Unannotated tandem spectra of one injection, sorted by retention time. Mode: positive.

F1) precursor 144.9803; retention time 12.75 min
144.980  218
133.960  22
131.959  324
123.961  175
121.964  999

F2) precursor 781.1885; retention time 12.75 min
781.187  999
779.557  25
779.493  24
778.555  129
777.545  119
447.120  19
445.124  16
430.091  27
374.099  18
373.098  27
372.105  72
371.100  54
361.030  17
359.019  13
358.068  20
357.061  20
355.066  36
300.064  25
299.062  39
287.005  17
286.009  22
285.008  30
283.045  14
225.045  19
224.063  15
223.062  28
193.001  18
91.057  16

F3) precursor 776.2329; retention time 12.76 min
773.576  158
669.490  147
447.131  202
446.118  287
445.115  639
373.106  367
372.099  202
371.100  845
361.023  198
359.029  290
357.059  220
356.215  136
356.076  184
355.068  999
341.025  195
301.057  147
300.061  367
299.063  937
297.084  478
285.003  367
283.048  154
281.051  389
266.999  136
225.043  591
224.063  187
223.062  672
167.051  162
149.048  184

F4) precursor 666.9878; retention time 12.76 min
665.461  418
663.553  558
660.414  558
611.904  465
602.888  395
589.914  813
545.403  720
447.289  465
430.292  418
387.271  418
337.092  581
325.222  465
313.203  674
286.824  627
271.154  465
269.710  488
255.158  743
243.175  720
233.176  743
231.192  441
217.039  743
215.157  534
214.153  813
190.059  534
175.129  906
173.158  999
115.109  604
99.079  465

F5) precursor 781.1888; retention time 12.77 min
781.190  999
779.502  49
779.305  35
778.550  197
778.226  52
777.551  263
720.130  46
653.484  37
506.069  54
445.114  34
430.090  77
375.095  42
374.095  53
373.105  56
372.116  43
371.095  67
367.100  36
356.071  73
337.160  38
320.070  37
301.072  44
300.059  48
299.084  32
285.032  32
284.911  42
239.103  42
202.062  38
162.902  34

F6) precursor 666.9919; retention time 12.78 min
663.173  452
648.074  690
636.144  690
631.003  571
601.418  404
590.814  404
429.274  666
417.322  523
395.242  523
281.045  595
275.909  618
269.172  476
255.154  999
243.175  785
223.061  476
189.143  571
173.990  618
135.088  857
115.112  952
101.095  523
82.034  428
81.029  452

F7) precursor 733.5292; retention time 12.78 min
733.526  999
731.370  54
731.024  35
730.607  36
730.481  42
730.375  45
695.995  57
652.859  47
642.441  47
607.362  40
587.469  33
533.334  59
529.195  36
507.406  68
488.176  50
485.315  45
429.248  31
396.078  33
356.205  50
315.174  31
311.191  73
295.171  43
293.215  33
292.062  35
265.172  33
255.153  45
195.114  57
137.048  31

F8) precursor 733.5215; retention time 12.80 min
733.525  999
730.556  29
729.572  43
709.977  26
705.331  34
680.454  31
669.964  49
667.981  57
648.395  34
606.477  26
579.315  28
578.338  31
575.472  34
487.323  28
470.326  46
458.689  25
335.208  25
325.125  32
309.203  66
307.209  54
307.080  26
293.220  29
289.858  28
264.180  29
233.017  34
225.806  32
192.903  35
99.072  26

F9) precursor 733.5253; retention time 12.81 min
733.521  999
730.613  82
730.572  34
730.486  34
705.728  36
675.007  42
654.950  40
647.402  67
557.713  36
513.828  40
513.345  34
493.396  34
415.106  31
412.812  39
381.266  34
314.990  36
299.900  33
277.912  33
269.180  72
227.196  36
221.172  43
198.975  34
191.901  48
183.037  33
173.983  67
167.067  42
138.049  36
109.059  34

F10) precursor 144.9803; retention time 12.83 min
144.980  300
131.960  209
123.962  101
121.965  999
121.928  24

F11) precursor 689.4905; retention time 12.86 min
689.497  999
687.507  98
687.121  64
686.524  58
686.406  58
675.553  55
653.437  49
648.451  46
605.397  43
603.400  89
585.400  52
568.358  58
563.357  43
548.151  37
486.685  58
485.356  37
469.324  131
442.840  43
437.788  82
376.911  61
363.170  67
358.812  43
348.784  86
345.990  92
337.877  52
262.925  64
229.208  55
115.961  89

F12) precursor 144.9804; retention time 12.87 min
144.981  322
131.959  200
123.965  53
121.964  999

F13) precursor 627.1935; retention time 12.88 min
627.194  999
625.250  62
624.761  58
613.147  49
591.365  52
540.848  49
446.115  43
432.082  49
424.720  41
375.079  50
373.091  66
373.054  49
371.087  41
355.070  56
317.215  54
303.820  41
301.058  45
299.056  54
293.120  72
288.313  54
287.129  52
269.013  49
227.043  91
225.038  132
219.101  62
209.014  45
207.031  54
190.897  130

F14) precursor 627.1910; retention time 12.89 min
627.190  999
625.225  114
624.315  37
624.283  36
590.731  49
590.052  46
504.098  48
496.322  45
495.001  46
452.186  43
447.131  39
415.155  37
373.101  48
371.093  45
357.071  39
321.085  34
293.119  68
291.116  80
284.816  51
276.983  37
230.022  36
227.038  99
226.040  40
225.041  56
217.106  34
209.024  42
207.027  56
173.165  48

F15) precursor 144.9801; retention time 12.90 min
144.980  392
133.957  29
131.962  115
123.961  78
122.967  23
121.964  999
104.033  23
85.040  35

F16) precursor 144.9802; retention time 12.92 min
144.979  410
133.956  23
131.960  247
123.961  118
121.964  999

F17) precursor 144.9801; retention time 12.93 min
144.980  380
131.959  158
123.963  52
121.964  999

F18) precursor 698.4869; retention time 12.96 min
698.486  999
696.007  29
691.629  27
673.614  53
612.162  29
577.904  37
564.400  34
559.521  32
533.042  34
531.198  29
455.398  30
425.747  29
383.176  27
360.909  45
359.819  32
341.924  43
341.120  29
330.125  34
328.047  27
249.897  30
241.165  50
238.080  45
225.040  40
209.911  37
207.907  46
190.902  30
173.152  83

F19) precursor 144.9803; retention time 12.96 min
144.981  234
133.956  27
131.960  186
123.963  157
122.971  29
121.964  999

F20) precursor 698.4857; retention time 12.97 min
698.485  999
696.521  36
696.003  97
687.988  47
687.494  32
528.988  25
507.222  22
445.327  34
430.853  24
413.153  24
375.340  30
369.130  38
359.764  38
315.945  37
313.108  28
243.175  22
241.141  23
239.195  36
239.092  39
225.040  29
223.058  22
208.026  26
190.905  25
190.888  22
185.129  38
159.136  32
149.059  26
115.105  23

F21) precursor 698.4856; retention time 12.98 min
698.487  999
696.508  67
695.976  25
694.583  25
687.992  41
613.849  28
495.879  22
489.309  23
447.255  29
429.287  22
427.269  22
390.215  22
361.216  34
347.281  37
316.084  23
301.735  33
299.060  31
272.176  23
272.152  29
243.177  64
242.844  26
239.097  86
214.147  52
211.129  21
173.154  28
157.122  22
152.963  21
117.084  24

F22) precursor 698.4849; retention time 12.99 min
698.485  999
696.963  20
696.538  34
696.495  25
696.011  42
694.646  21
687.997  20
675.423  14
647.452  15
641.487  20
545.342  23
496.255  28
389.266  20
357.929  20
330.236  18
325.002  22
301.220  20
272.199  27
243.180  18
240.108  16
214.159  21
208.920  27
197.113  15
190.900  46
173.149  45
117.959  17
117.091  15
115.111  50

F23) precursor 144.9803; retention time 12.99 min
144.979  319
133.963  37
131.958  241
123.962  118
121.964  999

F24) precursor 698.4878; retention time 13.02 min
698.486  999
696.500  22
696.436  12
696.081  13
696.002  32
688.009  11
663.596  12
661.101  12
621.418  11
369.271  12
296.101  17
295.095  13
274.200  12
272.703  18
272.198  17
271.154  14
251.180  11
243.180  18
232.199  12
231.198  24
214.153  39
207.034  29
196.971  11
195.033  12
185.133  28
173.154  37
115.111  16
81.029  19

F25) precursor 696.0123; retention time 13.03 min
693.140  285
692.985  301
692.473  888
692.021  396
691.160  396
678.466  301
631.595  539
443.292  285
417.300  476
389.270  349
369.259  365
369.116  285
363.800  555
358.987  571
356.814  349
331.204  539
314.132  460
277.108  365
243.171  349
233.175  380
227.009  349
214.160  365
191.899  507
185.138  745
173.151  999
115.111  919
113.095  539
106.076  301

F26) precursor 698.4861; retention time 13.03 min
698.484  999
696.523  28
696.473  9
696.344  12
696.016  42
678.557  8
385.245  10
370.123  8
301.712  9
301.222  11
295.101  9
284.026  9
273.201  9
272.704  10
243.177  31
231.194  12
215.988  8
214.154  17
190.893  13
185.132  8
173.153  18
149.041  8
116.117  9
115.111  29
115.065  9
101.068  9
87.979  9
85.101  10

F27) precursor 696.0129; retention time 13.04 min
694.061  289
688.995  349
627.690  265
445.123  253
404.947  313
367.352  253
331.950  229
330.189  229
311.305  265
299.067  241
281.142  409
272.189  433
269.169  325
231.191  289
191.897  313
190.900  795
173.152  999
155.069  277
149.040  241
117.098  349
115.115  385
101.072  289
87.063  301
77.053  421

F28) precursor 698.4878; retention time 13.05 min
698.488  999
696.506  54
696.012  37
687.505  10
659.468  16
573.490  11
504.313  10
495.744  10
430.285  10
369.163  11
330.741  10
330.237  11
293.145  11
289.232  14
273.205  14
272.699  11
272.192  15
255.147  11
243.174  42
233.170  13
214.153  38
190.901  24
173.985  10
173.152  24
168.035  14
116.115  10
101.095  10

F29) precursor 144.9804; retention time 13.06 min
144.979  208
131.960  178
123.962  80
121.964  999

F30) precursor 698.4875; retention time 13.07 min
698.491  999
696.943  16
696.548  23
695.616  16
679.472  15
677.478  26
661.459  23
583.374  26
549.153  20
549.018  24
545.364  21
445.273  28
387.247  23
371.237  17
243.176  19
231.199  18
207.035  18
195.006  18
190.896  25
185.135  26
173.136  24
167.047  20
139.055  18
101.095  19
99.078  23

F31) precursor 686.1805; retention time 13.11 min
675.458  144
561.397  135
429.083  288
427.767  149
372.114  283
371.120  135
371.084  163
369.270  218
359.031  400
355.072  999
345.976  130
341.025  125
301.065  130
299.062  697
285.012  144
282.284  144
281.049  595
266.998  135
248.992  135
226.043  149
225.044  404
224.075  144
209.014  112
190.901  158
185.129  209
173.157  121
155.112  130
117.090  135

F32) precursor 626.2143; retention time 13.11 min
446.122  377
445.120  345
431.094  194
429.101  297
373.100  507
372.092  377
371.102  999
359.024  305
357.740  147
357.070  170
355.076  507
300.081  174
299.065  436
297.081  135
285.010  500
284.980  135
283.036  333
282.036  123
281.048  166
266.999  182
227.015  186
226.040  210
225.037  523
223.064  606
209.021  174
207.030  440
149.043  174
147.065  190

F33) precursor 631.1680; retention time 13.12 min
631.170  999
599.059  46
447.105  64
446.119  42
431.098  49
374.097  90
373.099  118
372.099  112
371.097  121
361.021  42
357.067  150
355.067  77
302.064  54
301.054  54
300.070  73
299.085  58
297.077  39
288.002  39
287.000  55
286.008  58
285.008  57
228.030  41
227.037  55
226.043  38
225.037  68
224.064  86
223.057  52
166.071  41

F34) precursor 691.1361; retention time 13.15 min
691.135  999
565.557  85
431.093  108
375.070  88
373.095  235
372.097  95
361.019  121
358.066  118
357.197  88
357.071  284
356.064  189
355.074  114
328.334  108
301.058  346
300.064  131
299.065  118
294.091  91
285.005  101
267.000  173
226.041  232
225.057  157
225.031  85
223.060  271
214.154  114
209.023  111
207.032  95
157.086  88
117.091  98

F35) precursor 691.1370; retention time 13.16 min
691.141  999
687.472  91
524.698  65
429.085  128
375.073  74
374.097  61
373.096  279
372.106  154
357.076  150
356.071  158
355.069  169
302.055  104
301.055  108
300.059  111
299.061  180
297.085  126
284.049  61
283.032  63
282.064  91
266.999  65
266.021  61
225.047  97
224.063  98
223.063  162
214.153  74
209.030  58
190.899  63
115.110  104

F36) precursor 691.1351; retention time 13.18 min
691.136  999
689.340  68
687.479  88
430.095  80
374.086  68
372.107  65
371.102  68
356.070  105
355.068  100
341.201  77
331.906  68
307.236  80
299.070  194
298.086  65
297.085  97
291.230  74
284.049  97
272.191  91
272.003  68
265.093  91
243.171  91
231.200  83
223.060  91
190.904  253
173.151  256
146.095  91
84.085  68
80.947  71

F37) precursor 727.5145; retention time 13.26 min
727.512  999
724.937  50
723.653  31
716.903  29
699.001  34
587.528  36
468.884  24
447.711  28
437.181  31
405.307  36
389.089  36
372.243  24
365.202  25
347.251  32
303.341  34
296.887  39
285.005  43
272.198  50
234.175  32
214.158  63
197.073  27
190.026  20
185.151  39
173.142  55
164.121  42
163.083  41
117.090  50
101.068  29

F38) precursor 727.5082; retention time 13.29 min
727.510  999
725.529  28
725.254  13
725.027  94
724.949  15
722.558  12
716.557  14
605.473  12
601.475  14
580.013  14
507.299  16
503.026  16
467.930  13
385.742  15
331.234  20
272.195  29
268.991  15
243.172  20
235.908  13
233.175  12
231.200  24
214.155  34
209.102  15
173.157  25
115.110  28
111.078  13
81.020  17

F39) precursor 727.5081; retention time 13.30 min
727.505  999
725.533  60
725.029  84
723.547  16
641.938  9
603.458  9
587.565  10
548.461  9
545.357  10
347.278  13
339.189  11
301.216  13
273.903  13
273.208  10
272.199  24
254.039  9
243.170  24
233.186  13
231.199  22
214.152  24
173.151  34
115.105  32
81.025  11

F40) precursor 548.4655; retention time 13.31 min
548.469  999
546.374  66
545.568  51
545.312  121
544.188  43
504.777  82
476.162  78
419.188  47
351.156  55
327.308  133
326.306  480
324.989  82
299.271  82
298.269  550
282.280  117
271.263  117
271.232  78
270.239  636
252.888  98
242.219  62
226.202  117
197.073  55
175.140  90
168.030  98
165.022  74
146.055  90
115.959  113

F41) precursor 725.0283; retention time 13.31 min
723.511  928
722.468  975
722.172  714
721.457  642
721.204  547
720.785  452
719.588  690
679.466  523
672.214  428
661.423  452
532.483  500
429.283  523
419.297  500
417.223  452
387.133  761
330.240  809
272.204  738
270.814  476
250.208  428
243.168  571
216.002  547
173.159  999
116.116  428
115.109  761

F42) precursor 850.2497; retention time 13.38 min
446.122  183
445.119  290
430.093  146
429.095  123
373.097  449
372.099  395
371.103  914
361.024  126
359.030  531
356.072  526
355.068  999
344.978  172
341.016  136
324.987  146
301.054  198
299.062  916
297.080  228
287.006  154
286.009  160
285.008  585
283.033  149
281.053  215
267.002  164
226.043  180
225.042  483
223.061  396
167.055  373
149.044  124

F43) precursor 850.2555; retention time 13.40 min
808.006  104
446.120  213
445.120  426
429.087  195
415.014  106
373.079  128
372.100  180
371.104  999
359.030  317
356.065  226
355.070  604
301.057  135
299.058  549
297.084  245
287.006  98
286.013  230
285.009  576
283.038  130
281.052  317
268.974  263
267.997  132
266.996  122
265.016  98
227.023  122
225.045  578
223.062  419
207.032  174
149.046  159

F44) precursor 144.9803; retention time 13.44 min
144.980  318
133.958  24
131.960  116
123.963  118
121.964  999

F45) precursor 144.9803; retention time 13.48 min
144.981  369
133.955  26
131.962  189
123.963  87
121.965  999
121.929  21
103.952  26

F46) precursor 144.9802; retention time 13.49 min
144.981  246
131.958  151
123.961  64
121.964  999

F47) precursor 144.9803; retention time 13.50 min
144.980  251
131.957  220
123.962  63
122.964  25
121.965  999
105.950  23

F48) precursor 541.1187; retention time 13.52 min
541.119  999
538.413  104
505.128  91
453.285  82
448.781  114
417.028  82
416.022  114
398.162  104
387.110  114
370.013  109
346.974  95
328.963  82
319.794  95
303.049  127
301.324  100
300.059  73
286.998  73
286.052  104
283.278  118
283.049  159
267.112  82
240.093  100
229.010  104
215.995  141
210.012  100
204.927  123
190.899  68
169.060  114

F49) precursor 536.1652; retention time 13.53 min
536.167  133
521.150  140
521.121  130
520.133  269
519.136  239
505.103  123
504.105  344
503.110  297
501.436  123
415.034  276
373.052  123
364.904  106
329.038  116
301.061  157
300.063  273
299.062  999
281.050  130
252.966  99
225.043  150
223.062  218
209.078  102
209.006  106
190.896  133
172.004  181
149.043  324
149.025  102
147.061  102
103.073  119

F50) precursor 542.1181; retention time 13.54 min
542.118  999
540.327  173
539.157  263
522.141  248
417.080  165
397.753  83
371.173  165
365.127  135
336.800  158
305.105  128
301.054  188
300.065  308
283.044  158
265.102  98
263.121  158
190.899  263
189.001  128
187.901  143
167.053  150
151.085  225
124.044  128
121.062  188

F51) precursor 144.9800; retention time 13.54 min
144.980  222
131.960  115
123.962  107
121.964  999
103.954  22

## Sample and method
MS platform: maXis 4G
Run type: blank
Dataset: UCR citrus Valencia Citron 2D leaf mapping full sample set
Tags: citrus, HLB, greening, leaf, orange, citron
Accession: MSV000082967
